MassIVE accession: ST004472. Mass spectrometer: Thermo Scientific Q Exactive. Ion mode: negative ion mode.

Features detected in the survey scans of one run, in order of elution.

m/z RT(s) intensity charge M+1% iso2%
333.207 174 1.5e5 - - -
187.097 174 1.2e5 - - -
474.255 174 1.2e5 - - -
361.223 174 1.1e5 - - -
100.933 174 1.1e5 - - -
923.503 174 7.4e5 - - -
186.103 174 5.2e5 - - -
313.238 174 3.8e5 - - -
140.035 174 3.8e5 - - -
513.903 174 3.6e5 1 27 -
159.064 174 2.9e5 - - -
681.377 174 2.9e5 - - -
151.040 174 2.8e5 - - -
142.917 174 2.4e5 - - -
76.970 174 2.1e5 - - -
574.268 174 2.1e5 1 33 -
83.014 174 1.8e5 - - -
157.050 174 1.8e5 - - -
221.104 174 1.6e5 - - -
215.092 174 1.3e5 - - -
223.097 174 1.2e5 - - -
352.212 174 1.2e5 - - -
269.139 174 1.1e5 - - -
203.092 174 1.1e5 - - -
122.033 175 4.0e5 - - -
184.025 175 2.3e5 - - -
211.097 175 1.9e5 - - -
185.082 175 1.6e5 - - -
925.514 175 1.5e5 - - -
112.985 175 1.4e5 - - -
213.113 175 1.2e5 - - -
477.357 175 1.1e5 - - -
163.040 175 1.1e5 - - -
171.102 175 5.3e5 - - -
405.285 175 3.6e5 1 24 -
209.045 175 2.9e5 - - -
271.119 175 1.6e5 - - -
265.144 175 1.4e5 - - -
411.238 175 1.2e5 - - -
491.358 175 8.3e5 1 28 -
241.039 175 5.2e5 - - -
135.045 175 3.6e5 - - -
297.170 175 1.4e5 - - -
462.195 175 1.4e5 - - -
199.097 175 1.3e5 - - -
518.284 175 1.3e5 - - -
243.171 175 1.2e5 - - -
479.373 176 5.4e5 1 33 -
260.104 176 4.1e5 - - -
271.625 176 3.5e5 2 37 -
462.232 176 2.7e5 - - -
885.548 176 2.4e5 1 55 -
287.150 176 1.5e5 - - -
127.076 176 1.5e5 - - -
325.166 176 1.3e5 - - -
183.102 176 1.3e5 - - -
191.107 176 1.2e5 - - -
421.155 176 1.3e5 - - -
535.197 176 1.2e5 - - -
365.015 176 1.6e5 - - -
883.532 177 1.3e5 1 50 -
436.216 177 2.9e5 - - -
434.200 177 1.3e5 - - -
303.137 177 1.1e5 - - -
412.216 177 5.2e5 1 28 -
206.082 177 3.1e5 - - -
166.062 177 2.6e5 - - -
194.057 177 2.5e5 - - -
146.024 177 2.5e5 - - -
277.015 177 2.4e5 - - -
857.517 177 1.7e5 1 63 -
467.314 177 1.5e5 - - -
279.012 177 1.2e5 - - -
414.232 177 1.1e5 - - -
449.173 178 2.7e5 - - -
504.242 178 1.7e5 1 34 -
762.507 178 1.6e5 1 58 -
353.013 178 5.3e5 1 20 41
408.184 178 4.6e5 1 25 -
300.025 178 1.4e5 - - -
384.185 178 1.8e5 - - -
228.044 178 1.2e5 - - -
299.026 179 7.3e5 - - -
157.087 179 1.5e5 - - -
401.231 179 1.2e5 - - -
285.207 179 4.2e5 - - -
342.134 179 2.3e5 - - -
160.043 179 2.2e5 - - -
337.215 179 1.7e5 - - -
278.153 179 1.3e5 - - -
229.144 179 1.2e5 - - -
85.029 179 2.0e5 - - -
200.050 179 1.7e5 - - -
332.150 179 1.1e5 - - -
340.174 180 1.6e5 - - -
354.134 180 1.6e5 2 44 -
344.149 180 1.4e5 - - -
231.123 180 1.2e5 - - -
295.155 180 1.1e5 - - -
568.361 180 6.5e5 1 29 -
571.288 180 3.6e5 - - -
620.335 180 3.1e5 - - -
317.161 180 2.7e5 - - -
451.213 180 2.3e5 - - -
933.532 180 2.3e5 1 46 -
645.304 180 2.1e5 - - -
888.573 180 2.1e5 1 65 64
485.091 180 2.0e5 - - -
440.162 180 2.0e5 - - -
400.180 180 2.0e5 - - -
225.007 180 1.9e5 - - -
305.160 180 1.9e5 - - -
99.008 180 1.8e5 - - -
426.196 180 1.7e5 - - -
723.401 180 1.5e5 - - -
524.657 180 1.5e5 - - -
949.527 180 1.4e5 - - -
428.211 180 1.3e5 - - -
466.293 180 1.3e5 - - -
917.538 180 1.2e5 - - -
652.383 180 1.2e5 - - -
437.267 180 1.1e5 - - -
840.575 180 6.8e5 1 57 -
632.300 180 6.5e5 1 41 -
524.298 180 6.4e5 1 30 69
568.268 180 6.4e5 1 32 -
604.323 180 6.3e5 1 37 -
628.360 180 6.2e5 1 38 -
478.294 180 6.2e5 1 29 -
595.288 180 6.1e5 1 30 -
331.142 180 5.8e5 2 33 -
561.333 180 5.6e5 1 26 -
544.268 180 4.8e5 - - -
584.356 180 4.8e5 - - -
462.286 180 4.8e5 - - -
427.169 180 4.7e5 1 22 -
864.574 180 4.6e5 1 57 -
508.340 180 4.5e5 1 24 -
643.288 180 4.5e5 1 32 -
528.309 180 4.2e5 1 32 -
557.322 180 3.8e5 - - -
540.330 180 3.0e5 1 31 -
663.291 180 3.0e5 1 37 -
257.176 180 2.8e5 - - -
474.147 180 2.2e5 - - -
634.317 180 2.2e5 1 38 -
697.356 180 2.0e5 1 42 -
552.330 180 1.9e5 - - -
680.414 180 1.8e5 - - -
597.305 180 1.8e5 - - -
409.236 180 1.7e5 - - -
367.213 180 1.7e5 - - -
951.542 180 1.6e5 - - -
496.268 180 1.6e5 - - -
299.186 180 1.5e5 - - -
243.160 180 1.4e5 - - -
581.324 180 1.4e5 - - -
588.330 180 1.4e5 - - -
369.228 180 1.3e5 - - -
513.664 180 1.3e5 - - -
171.056 180 1.3e5 - - -
181.077 180 1.3e5 - - -
618.341 180 1.2e5 - - -
399.679 180 1.2e5 - - -
935.547 180 1.2e5 - - -
931.517 180 1.1e5 - - -
628.325 180 1.1e5 - - -
554.767 180 1.1e5 - - -
816.575 181 2.7e5 - - -
525.664 181 2.7e5 2 48 -
544.317 181 2.3e5 1 45 40
838.559 181 2.0e5 1 51 -
606.377 181 1.5e5 - - -
596.392 181 1.2e5 - - -
502.293 181 1.2e5 - - -
606.284 181 1.2e5 - - -
325.203 181 1.1e5 - - -
319.176 181 1.1e5 - - -
117.055 181 1.1e5 - - -
273.171 181 1.1e5 - - -
570.341 181 1.1e5 - - -
87.045 181 2.8e5 - - -
504.309 181 2.2e5 - - -
576.286 181 1.7e5 - - -
190.051 181 1.6e5 - - -
174.056 181 9.1e5 1 11 -
581.301 181 7.2e5 - - -
498.263 181 2.9e5 1 31 -
557.301 181 2.5e5 - - -
601.327 181 1.8e5 - - -
537.664 181 1.7e5 - - -
585.359 181 1.6e5 - - -
608.300 181 1.6e5 - - -
545.272 181 1.6e5 - - -
433.235 181 1.6e5 - - -
146.028 181 1.5e5 - - -
285.126 181 1.5e5 - - -
457.235 181 1.4e5 - - -
228.160 181 1.4e5 - - -
143.071 181 1.4e5 - - -
